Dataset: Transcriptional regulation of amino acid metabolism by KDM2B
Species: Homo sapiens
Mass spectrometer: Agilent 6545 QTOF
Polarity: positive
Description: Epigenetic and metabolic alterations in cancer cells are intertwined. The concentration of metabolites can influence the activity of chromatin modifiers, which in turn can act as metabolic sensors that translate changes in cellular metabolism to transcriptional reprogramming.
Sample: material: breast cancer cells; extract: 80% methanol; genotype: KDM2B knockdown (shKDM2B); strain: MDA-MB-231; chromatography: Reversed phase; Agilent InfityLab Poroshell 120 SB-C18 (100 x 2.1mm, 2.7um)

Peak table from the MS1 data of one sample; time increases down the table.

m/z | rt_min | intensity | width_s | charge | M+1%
143.9967 | 1.02 | 5.9e5 | 6 | - | -
328.1195 | 1.02 | 5.7e5 | 3 | 1 | 28
286.9578 | 1.02 | 5.6e5 | 3 | 1 | 32
200.9726 | 1.02 | 5.4e5 | 4 | 1 | 21
158.0121 | 1.02 | 4.4e5 | 5 | - | -
325.6266 | 1.02 | 4.4e5 | 4 | 2 | 45
330.9307 | 1.02 | 4.0e5 | 3 | - | -
262.9918 | 1.02 | 4.0e5 | 3 | - | -
300.9737 | 1.02 | 3.7e5 | 3 | - | -
344.9459 | 1.02 | 3.6e5 | 3 | - | -
263.9409 | 1.02 | 3.6e5 | 5 | - | -
344.0967 | 1.02 | 3.2e5 | 4 | - | -
348.9404 | 1.02 | 2.8e5 | 3 | - | -
277.9566 | 1.02 | 2.8e5 | 4 | - | -
400.9389 | 1.02 | 2.7e5 | 2 | - | -
362.9560 | 1.02 | 1.9e5 | 3 | - | -
198.9392 | 1.02 | 1.8e5 | 3 | - | -
235.9462 | 1.02 | 1.7e5 | 5 | - | -
304.9684 | 1.02 | 1.7e5 | 3 | - | -
236.9583 | 1.02 | 1.5e5 | 3 | - | -
109.5969 | 1.02 | 1.5e5 | 6 | - | -
385.1777 | 1.02 | 1.5e5 | 3 | - | -
360.9231 | 1.02 | 1.5e5 | 3 | - | -
332.9628 | 1.02 | 1.4e5 | 2 | - | -
256.0804 | 1.02 | 1.4e5 | 3 | - | -
222.9698 | 1.02 | 1.4e5 | 3 | - | -
88.9905 | 1.03 | 1.2e6 | 5 | - | -
110.0088 | 1.03 | 9.0e5 | 5 | - | -
140.9522 | 1.03 | 8.6e5 | 5 | - | -
181.0017 | 1.03 | 8.1e5 | 5 | - | -
174.9754 | 1.03 | 7.8e5 | 3 | - | -
114.9877 | 1.03 | 7.7e5 | 5 | - | -
146.0295 | 1.03 | 7.1e5 | 4 | - | -
132.0769 | 1.03 | 5.7e5 | 3 | - | -
160.0453 | 1.03 | 5.2e5 | 3 | - | -
144.9477 | 1.03 | 4.6e5 | 4 | - | -
176.9742 | 1.03 | 4.6e5 | 5 | - | -
156.0140 | 1.03 | 3.2e5 | 3 | - | -
195.0172 | 1.03 | 3.0e5 | 5 | - | -
109.0348 | 1.03 | 2.6e5 | 4 | - | -
258.9275 | 1.03 | 1.8e5 | 3 | - | -
92.0252 | 1.03 | 1.7e5 | 3 | - | -
268.9598 | 1.04 | 1.0e6 | 3 | - | -
282.9758 | 1.04 | 7.7e5 | 3 | - | -
266.9267 | 1.04 | 5.2e5 | 3 | - | -
282.1268 | 1.04 | 5.1e5 | 3 | - | -
250.9496 | 1.04 | 2.7e5 | 3 | - | -
307.1431 | 1.04 | 1.4e5 | 3 | - | -
386.9240 | 1.05 | 1.4e6 | 3 | 1 | 27
334.9145 | 1.05 | 9.0e5 | 3 | - | -
522.8983 | 1.05 | 7.9e5 | 3 | - | -
402.9008 | 1.05 | 6.6e5 | 3 | - | -
470.8890 | 1.05 | 5.6e5 | 3 | - | -
156.9774 | 1.05 | 3.6e5 | 3 | - | -
206.9537 | 1.06 | 1.3e6 | 4 | - | -
205.9567 | 1.06 | 9.7e5 | 3 | - | -
590.8852 | 1.06 | 9.1e5 | 3 | - | -
170.9573 | 1.06 | 7.7e5 | 3 | - | -
726.8623 | 1.06 | 6.4e5 | 3 | - | -
794.8482 | 1.06 | 4.8e5 | 3 | - | -
606.8632 | 1.06 | 3.6e5 | 3 | - | -
674.8495 | 1.06 | 3.6e5 | 3 | - | -
589.8851 | 1.07 | 1.4e6 | 2 | - | -
545.8951 | 1.07 | 1.2e6 | 3 | - | -
628.8578 | 1.07 | 1.1e6 | 3 | - | -
658.8722 | 1.07 | 9.3e5 | 3 | - | -
827.8391 | 1.07 | 8.4e5 | 2 | - | -
749.8565 | 1.07 | 7.2e5 | 2 | - | -
406.9483 | 1.07 | 7.0e5 | 3 | - | -
521.8975 | 1.07 | 6.7e5 | 2 | - | -
952.8197 | 1.07 | 5.6e5 | 2 | - | -
225.2046 | 1.07 | 4.8e5 | 5 | - | -
862.8381 | 1.07 | 3.2e5 | 3 | - | -
786.8226 | 1.08 | 1.5e6 | 2 | - | -
635.3779 | 1.08 | 1.0e6 | 2 | - | -
441.2970 | 1.08 | 5.0e5 | 5 | - | -
258.8989 | 1.08 | 5.0e5 | 3 | - | -
293.1508 | 1.08 | 4.8e5 | 5 | - | -
191.0763 | 1.08 | 4.7e5 | 4 | - | -
259.0639 | 1.08 | 2.9e5 | 3 | - | -
185.0419 | 1.10 | 4.1e5 | 3 | - | -
84.0813 | 1.11 | 1.3e6 | 5 | - | -
124.9374 | 1.11 | 1.1e6 | 3 | - | -
144.9523 | 1.11 | 6.9e5 | 3 | - | -
166.9338 | 1.11 | 6.4e5 | 2 | - | -
182.9019 | 1.11 | 5.3e5 | 3 | - | -
115.0367 | 1.11 | 5.1e5 | 3 | - | -
111.0894 | 1.11 | 4.1e5 | 4 | - | -
236.0709 | 1.11 | 2.9e5 | 5 | - | -
139.0840 | 1.11 | 2.1e5 | 3 | - | -
302.8283 | 1.12 | 1.1e6 | 2 | - | -
304.8263 | 1.12 | 6.4e5 | 2 | - | -
506.6255 | 1.16 | 1.3e6 | 4 | - | -
864.4261 | 1.16 | 3.9e5 | 4 | - | -
922.3781 | 1.16 | 2.2e5 | 2 | - | -
542.6790 | 1.16 | 1.7e5 | 3 | - | -
234.8934 | 1.17 | 1.2e6 | 3 | - | -
156.8774 | 1.17 | 1.1e6 | 4 | - | -
524.7082 | 1.17 | 1.1e6 | 3 | - | -
298.8177 | 1.17 | 1.0e6 | 7 | - | -
674.5576 | 1.17 | 1.0e6 | 3 | - | -
564.5852 | 1.17 | 9.8e5 | 5 | - | -
504.6279 | 1.17 | 9.8e5 | 4 | - | -
732.5169 | 1.17 | 9.3e5 | 3 | - | -
734.5129 | 1.17 | 9.1e5 | 3 | - | -
554.6461 | 1.17 | 8.7e5 | 4 | - | -
526.7034 | 1.17 | 8.6e5 | 3 | - | -
672.5600 | 1.17 | 7.9e5 | 3 | - | -
474.6912 | 1.17 | 7.7e5 | 4 | - | -
412.7378 | 1.17 | 7.4e5 | 4 | - | -
640.6252 | 1.17 | 7.4e5 | 3 | - | -
114.8928 | 1.17 | 6.9e5 | 4 | - | -
468.7463 | 1.17 | 6.0e5 | 4 | - | -
588.6099 | 1.17 | 5.8e5 | 4 | - | -
642.6232 | 1.17 | 5.6e5 | 5 | - | -
584.6628 | 1.17 | 5.6e5 | 5 | - | -
788.4781 | 1.17 | 5.4e5 | 4 | - | -
740.5466 | 1.17 | 5.4e5 | 2 | - | -
304.8257 | 1.17 | 5.1e5 | 3 | - | -
736.5099 | 1.17 | 5.0e5 | 3 | - | -
288.7683 | 1.17 | 4.6e5 | 3 | - | -
694.5464 | 1.17 | 4.2e5 | 4 | - | -
678.5504 | 1.17 | 4.0e5 | 3 | - | -
528.6549 | 1.17 | 3.8e5 | 4 | - | -
100.9172 | 1.17 | 3.7e5 | 3 | - | -
670.5642 | 1.17 | 3.7e5 | 4 | - | -
806.4481 | 1.17 | 3.6e5 | 2 | - | -
764.4834 | 1.17 | 3.1e5 | 3 | - | -
848.4325 | 1.17 | 3.1e5 | 4 | - | -
404.6858 | 1.17 | 3.1e5 | 3 | - | -
852.4731 | 1.17 | 2.6e5 | 3 | - | -
858.4174 | 1.17 | 2.5e5 | 4 | - | -
854.4709 | 1.17 | 2.1e5 | 3 | - | -
251.1597 | 1.19 | 1.3e6 | 3 | - | -
574.6351 | 1.19 | 1.3e6 | 5 | - | -
266.0106 | 1.19 | 1.3e6 | 5 | - | -
512.6817 | 1.19 | 1.2e6 | 5 | - | -
472.6939 | 1.19 | 1.2e6 | 5 | - | -
354.7789 | 1.19 | 1.2e6 | 4 | - | -
632.5947 | 1.19 | 1.2e6 | 5 | - | -
356.7757 | 1.19 | 1.2e6 | 4 | - | -
414.7353 | 1.19 | 1.1e6 | 5 | - | -
690.5531 | 1.19 | 1.0e6 | 5 | - | -
186.9115 | 1.19 | 9.9e5 | 3 | - | -
630.5970 | 1.19 | 9.8e5 | 4 | - | -
666.5250 | 1.19 | 9.6e5 | 4 | - | -
530.6521 | 1.19 | 8.6e5 | 4 | - | -
271.0393 | 1.19 | 8.5e5 | 3 | - | -
470.6971 | 1.19 | 8.5e5 | 3 | - | -
790.4713 | 1.19 | 8.3e5 | 3 | - | -
576.6301 | 1.19 | 8.0e5 | 3 | - | -
582.6650 | 1.19 | 7.9e5 | 4 | - | -
338.0501 | 1.19 | 7.4e5 | 4 | - | -
532.6490 | 1.19 | 7.1e5 | 5 | - | -
197.1006 | 1.19 | 6.9e5 | 3 | - | -
150.0136 | 1.19 | 6.8e5 | 3 | - | -
590.6077 | 1.19 | 6.8e5 | 4 | - | -
287.9920 | 1.19 | 6.2e5 | 3 | - | -
796.4179 | 1.19 | 5.9e5 | 3 | - | -
422.8740 | 1.19 | 5.9e5 | 3 | - | -
245.2330 | 1.19 | 5.8e5 | 3 | - | -
580.6691 | 1.19 | 5.2e5 | 3 | - | -
698.5862 | 1.19 | 5.1e5 | 3 | - | -
748.5091 | 1.19 | 5.0e5 | 4 | - | -
646.5721 | 1.19 | 4.8e5 | 3 | - | -
441.2965 | 1.19 | 4.8e5 | 3 | - | -
416.7316 | 1.19 | 4.8e5 | 4 | - | -
730.5175 | 1.19 | 4.7e5 | 3 | - | -
706.5260 | 1.19 | 4.3e5 | 4 | - | -
358.7735 | 1.19 | 4.1e5 | 3 | - | -
540.6799 | 1.19 | 4.0e5 | 3 | - | -
218.1857 | 1.19 | 3.2e5 | 4 | - | -
586.6135 | 1.19 | 2.9e5 | 3 | - | -
161.1283 | 1.19 | 2.8e5 | 3 | - | -
908.3852 | 1.19 | 2.7e5 | 3 | - | -
728.5215 | 1.19 | 2.6e5 | 3 | - | -
204.9224 | 1.19 | 2.6e5 | 5 | - | -
177.0243 | 1.19 | 1.6e5 | 3 | - | -
494.6457 | 1.20 | 1.2e6 | 3 | - | -
664.5259 | 1.20 | 1.2e6 | 3 | - | -
308.9540 | 1.20 | 1.1e6 | 3 | - | -
366.9130 | 1.20 | 1.1e6 | 3 | - | -
250.9956 | 1.20 | 1.1e6 | 4 | - | -
610.5641 | 1.20 | 1.1e6 | 3 | - | -
622.5438 | 1.20 | 1.0e6 | 4 | - | -
544.6168 | 1.20 | 1.0e6 | 3 | - | -
842.4428 | 1.20 | 9.0e5 | 2 | - | -
688.5562 | 1.20 | 8.5e5 | 4 | - | -
844.4403 | 1.20 | 8.2e5 | 3 | - | -
379.9301 | 1.20 | 8.1e5 | 4 | - | -
692.5494 | 1.20 | 8.1e5 | 5 | - | -
668.5209 | 1.20 | 8.0e5 | 3 | - | -
846.4374 | 1.20 | 7.7e5 | 2 | - | -
662.5309 | 1.20 | 7.6e5 | 3 | - | -
778.4485 | 1.20 | 7.5e5 | 3 | - | -
381.9269 | 1.20 | 7.4e5 | 3 | - | -
424.8707 | 1.20 | 7.2e5 | 3 | - | -
403.9093 | 1.20 | 7.2e5 | 3 | - | -
800.4134 | 1.20 | 6.9e5 | 3 | - | -
316.9858 | 1.20 | 6.9e5 | 3 | - | -
225.0340 | 1.20 | 6.7e5 | 5 | - | -
612.6048 | 1.20 | 6.2e5 | 4 | - | -
505.7958 | 1.20 | 6.2e5 | 2 | - | -
401.9131 | 1.20 | 6.0e5 | 3 | - | -
337.9046 | 1.20 | 5.9e5 | 3 | - | -
447.8374 | 1.20 | 5.4e5 | 3 | - | -
124.0369 | 1.20 | 5.4e5 | 3 | - | -
155.0426 | 1.20 | 5.2e5 | 4 | - | -
860.4149 | 1.20 | 4.9e5 | 3 | - | -
210.1574 | 1.20 | 4.9e5 | 3 | - | -
840.4454 | 1.20 | 4.8e5 | 3 | - | -
323.9688 | 1.20 | 4.6e5 | 2 | - | -
602.5732 | 1.20 | 4.5e5 | 3 | - | -
328.9975 | 1.20 | 4.4e5 | 3 | - | -
746.5118 | 1.20 | 4.1e5 | 3 | - | -
724.4830 | 1.20 | 4.0e5 | 3 | - | -
497.8443 | 1.20 | 4.0e5 | 3 | - | -
519.8272 | 1.20 | 3.6e5 | 3 | - | -
862.4207 | 1.20 | 3.4e5 | 3 | - | -
345.8579 | 1.20 | 3.2e5 | 3 | - | -
866.4219 | 1.20 | 3.2e5 | 4 | - | -
151.0475 | 1.21 | 1.4e6 | 5 | - | -
329.9233 | 1.21 | 1.2e6 | 3 | - | -
273.9614 | 1.21 | 1.1e6 | 3 | - | -
368.9577 | 1.21 | 1.0e6 | 3 | - | -
251.9792 | 1.21 | 8.9e5 | 4 | - | -
331.9200 | 1.21 | 7.8e5 | 4 | - | -
494.8430 | 1.21 | 7.6e5 | 5 | - | -
389.8784 | 1.21 | 5.6e5 | 3 | - | -
399.1439 | 1.21 | 5.3e5 | 3 | - | -
556.8428 | 1.21 | 5.0e5 | 3 | - | -
451.8783 | 1.21 | 4.8e5 | 3 | - | -
498.8847 | 1.21 | 4.3e5 | 4 | - | -
339.9018 | 1.21 | 3.9e5 | 3 | - | -
509.8368 | 1.21 | 3.7e5 | 3 | - | -
370.9539 | 1.21 | 3.7e5 | 3 | - | -
428.9133 | 1.21 | 3.7e5 | 4 | - | -
246.1808 | 1.21 | 3.4e5 | 3 | - | -
399.9048 | 1.21 | 3.3e5 | 4 | - | -
281.9433 | 1.21 | 3.2e5 | 3 | - | -
223.9845 | 1.21 | 2.7e5 | 3 | - | -
460.9098 | 1.21 | 2.6e5 | 4 | - | -
238.0447 | 1.21 | 2.1e5 | 7 | - | -
391.9236 | 1.22 | 1.3e6 | 4 | - | -
283.9874 | 1.22 | 1.3e6 | 3 | - | -
438.9280 | 1.22 | 1.0e6 | 5 | - | -
380.8200 | 1.22 | 7.7e5 | 6 | - | -
449.8825 | 1.22 | 7.1e5 | 5 | - | -
296.0655 | 1.22 | 7.1e5 | 5 | - | -
341.9466 | 1.22 | 4.8e5 | 3 | - | -
383.9723 | 1.22 | 4.7e5 | 4 | - | -
350.2280 | 1.22 | 4.3e5 | 3 | - | -
393.9199 | 1.22 | 4.1e5 | 5 | - | -
441.9300 | 1.22 | 4.1e5 | 4 | - | -
252.1071 | 1.22 | 3.4e5 | 3 | - | -
580.7197 | 1.22 | 3.3e5 | 7 | - | -
300.8620 | 1.22 | 3.0e5 | 7 | - | -
216.0626 | 1.22 | 2.9e5 | 3 | - | -
334.9434 | 1.22 | 2.7e5 | 3 | - | -
488.9172 | 1.22 | 2.6e5 | 3 | - | -
297.9665 | 1.22 | 2.4e5 | 3 | - | -
638.6789 | 1.22 | 1.8e5 | 7 | - | -
453.9235 | 1.23 | 1.4e6 | 3 | - | -
404.8464 | 1.23 | 1.3e6 | 5 | - | -
442.9698 | 1.23 | 1.1e6 | 4 | - | -
87.0445 | 1.23 | 1.0e6 | 4 | - | -
440.8241 | 1.23 | 1.0e6 | 5 | - | -
408.9759 | 1.23 | 9.3e5 | 3 | - | -
382.9659 | 1.23 | 8.9e5 | 5 | - | -
344.8437 | 1.23 | 7.4e5 | 7 | - | -
372.0866 | 1.23 | 7.3e5 | 3 | - | -
336.8384 | 1.23 | 7.2e5 | 7 | - | -
430.9574 | 1.23 | 7.0e5 | 3 | - | -
445.9713 | 1.23 | 6.8e5 | 3 | - | -
573.8817 | 1.23 | 6.6e5 | 4 | - | -
440.9250 | 1.23 | 6.6e5 | 5 | - | -
108.0115 | 1.23 | 6.4e5 | 5 | - | -
511.8815 | 1.23 | 5.8e5 | 4 | - | -
254.1494 | 1.23 | 5.7e5 | 2 | - | -
386.9930 | 1.23 | 5.5e5 | 3 | - | -
500.9283 | 1.23 | 5.2e5 | 4 | - | -
349.1210 | 1.23 | 4.8e5 | 3 | - | -
327.9559 | 1.23 | 4.8e5 | 3 | - | -
462.8050 | 1.23 | 4.5e5 | 6 | - | -
400.0506 | 1.23 | 4.1e5 | 5 | - | -
423.9900 | 1.23 | 4.1e5 | 3 | - | -
358.8203 | 1.23 | 4.0e5 | 5 | - | -
349.9385 | 1.23 | 3.9e5 | 5 | - | -
361.0583 | 1.23 | 3.6e5 | 3 | - | -
556.7409 | 1.23 | 3.6e5 | 6 | - | -
378.0680 | 1.23 | 3.0e5 | 5 | - | -
558.7380 | 1.23 | 3.0e5 | 6 | - | -
693.8414 | 1.23 | 3.0e5 | 3 | - | -
503.9305 | 1.23 | 2.9e5 | 3 | - | -
276.9844 | 1.23 | 2.9e5 | 6 | - | -
565.9312 | 1.23 | 2.8e5 | 3 | - | -
616.8458 | 1.23 | 2.5e5 | 3 | - | -
469.8969 | 1.23 | 2.3e5 | 5 | - | -
407.8971 | 1.23 | 2.2e5 | 5 | - | -
390.9980 | 1.23 | 2.2e5 | 3 | - | -
620.8869 | 1.23 | 2.2e5 | 4 | - | -
522.9098 | 1.23 | 2.2e5 | 4 | - | -
458.0088 | 1.23 | 2.1e5 | 3 | - | -
513.8788 | 1.23 | 2.1e5 | 3 | - | -
168.0323 | 1.23 | 2.0e5 | 4 | - | -
461.9055 | 1.23 | 1.7e5 | 3 | - | -
543.9485 | 1.23 | 1.7e5 | 3 | - | -
698.7797 | 1.23 | 1.5e5 | 3 | - | -
715.8210 | 1.23 | 1.4e5 | 3 | - | -
331.1104 | 1.24 | 1.2e6 | 6 | - | -
100.9886 | 1.24 | 1.1e6 | 3 | - | -
86.0604 | 1.24 | 1.0e6 | 5 | - | -
480.8419 | 1.24 | 1.0e6 | 4 | - | -
502.8238 | 1.24 | 1.0e6 | 4 | - | -
420.9872 | 1.24 | 8.5e5 | 4 | - | -
301.0290 | 1.24 | 8.5e5 | 4 | - | -
387.9780 | 1.24 | 8.4e5 | 3 | - | -
144.1016 | 1.24 | 7.5e5 | 3 | - | -
551.9007 | 1.24 | 6.7e5 | 3 | - | -
622.7830 | 1.24 | 6.0e5 | 3 | - | -
207.9976 | 1.24 | 5.8e5 | 5 | - | -
350.1054 | 1.24 | 5.7e5 | 4 | - | -
529.9182 | 1.24 | 5.1e5 | 3 | - | -
179.0635 | 1.24 | 5.1e5 | 5 | - | -
166.0529 | 1.24 | 4.4e5 | 5 | - | -
560.7829 | 1.24 | 4.2e5 | 5 | - | -
540.9469 | 1.24 | 4.1e5 | 3 | - | -
94.0654 | 1.24 | 4.0e5 | 3 | - | -
139.0860 | 1.24 | 3.9e5 | 7 | - | -
279.0474 | 1.24 | 3.9e5 | 3 | - | -
562.9279 | 1.24 | 3.0e5 | 3 | - | -
671.8579 | 1.24 | 2.8e5 | 3 | - | -
442.8210 | 1.24 | 2.8e5 | 5 | - | -
305.9749 | 1.24 | 2.8e5 | 3 | - | -
353.0927 | 1.24 | 2.6e5 | 3 | - | -
582.7649 | 1.24 | 2.6e5 | 4 | - | -
420.8215 | 1.24 | 2.4e5 | 3 | - | -
649.8775 | 1.24 | 2.3e5 | 3 | - | -
160.9199 | 1.24 | 2.3e5 | 11 | - | -
109.0285 | 1.24 | 2.2e5 | 4 | - | -
640.7225 | 1.24 | 1.9e5 | 3 | - | -
112.9998 | 1.25 | 7.1e5 | 5 | - | -
498.7819 | 1.25 | 5.4e5 | 5 | - | -
97.0287 | 1.25 | 4.6e5 | 6 | - | -
173.1646 | 1.25 | 3.1e5 | 3 | - | -
524.8055 | 1.25 | 2.7e5 | 4 | - | -
560.8847 | 1.25 | 2.1e5 | 4 | - | -
183.0859 | 1.25 | 1.9e5 | 3 | - | -
122.0712 | 1.26 | 1.4e6 | 4 | - | -
282.1177 | 1.26 | 9.1e5 | 6 | 1 | 16
500.7793 | 1.26 | 4.2e5 | 6 | - | -
181.0327 | 1.26 | 3.7e5 | 5 | - | -
494.7412 | 1.26 | 3.5e5 | 5 | - | -
241.9698 | 1.26 | 2.4e5 | 4 | - | -
405.0089 | 1.26 | 2.0e5 | 4 | - | -
452.0532 | 1.26 | 1.5e5 | 3 | - | -
436.4329 | 1.26 | 1.5e5 | 16 | - | -
706.0652 | 1.26 | 1.5e5 | 3 | - | -
913.9499 | 1.26 | 1.4e5 | 7 | - | -
315.1417 | 1.27 | 5.4e5 | 4 | - | -
389.1787 | 1.27 | 5.0e5 | 3 | - | -
229.1290 | 1.27 | 3.5e5 | 3 | - | -
365.1049 | 1.27 | 3.3e5 | 8 | - | -
191.1458 | 1.27 | 2.9e5 | 14 | - | -
331.9750 | 1.27 | 2.3e5 | 3 | - | -
514.6777 | 1.27 | 2.2e5 | 5 | - | -
728.0478 | 1.27 | 1.4e5 | 8 | - | -
274.0168 | 1.29 | 7.4e5 | 2 | - | -
176.0403 | 1.29 | 6.4e5 | 3 | - | -
489.1137 | 1.29 | 4.2e5 | 7 | - | -
212.0167 | 1.29 | 4.2e5 | 3 | - | -
516.7228 | 1.29 | 3.2e5 | 8 | - | -
115.0367 | 1.30 | 1.4e6 | 5 | - | -
332.0941 | 1.30 | 1.1e6 | 7 | 1 | 11
374.7339 | 1.30 | 6.3e5 | 5 | - | -
103.0392 | 1.30 | 5.2e5 | 16 | - | -
398.7604 | 1.30 | 4.6e5 | 5 | - | -
235.0917 | 1.30 | 4.3e5 | 7 | - | -
354.0764 | 1.30 | 4.2e5 | 6 | - | -
511.0957 | 1.30 | 3.4e5 | 5 | - | -
332.7496 | 1.30 | 3.0e5 | 4 | - | -
364.0370 | 1.30 | 2.3e5 | 3 | - | -
633.0070 | 1.30 | 2.2e5 | 10 | - | -
227.0632 | 1.30 | 2.0e5 | 3 | - | -
428.6986 | 1.30 | 1.8e5 | 6 | - | -
277.9483 | 1.30 | 1.3e5 | 3 | - | -
175.0895 | 1.31 | 1.1e6 | 7 | - | -
302.0374 | 1.31 | 5.0e5 | 4 | - | -
426.0068 | 1.31 | 3.7e5 | 8 | - | -
172.1522 | 1.31 | 3.3e5 | 11 | - | -
447.9885 | 1.31 | 3.1e5 | 4 | - | -
315.9696 | 1.31 | 2.5e5 | 4 | - | -
257.0740 | 1.31 | 2.0e5 | 8 | - | -
255.9665 | 1.31 | 1.8e5 | 3 | - | -
534.3788 | 1.31 | 1.5e5 | 4 | - | -
304.9445 | 1.31 | 1.3e5 | 3 | - | -
144.0653 | 1.32 | 9.1e5 | 3 | - | -
338.8053 | 1.32 | 7.1e5 | 5 | - | -
141.0655 | 1.32 | 6.8e5 | 3 | - | -
222.0966 | 1.32 | 6.0e5 | 6 | - | -
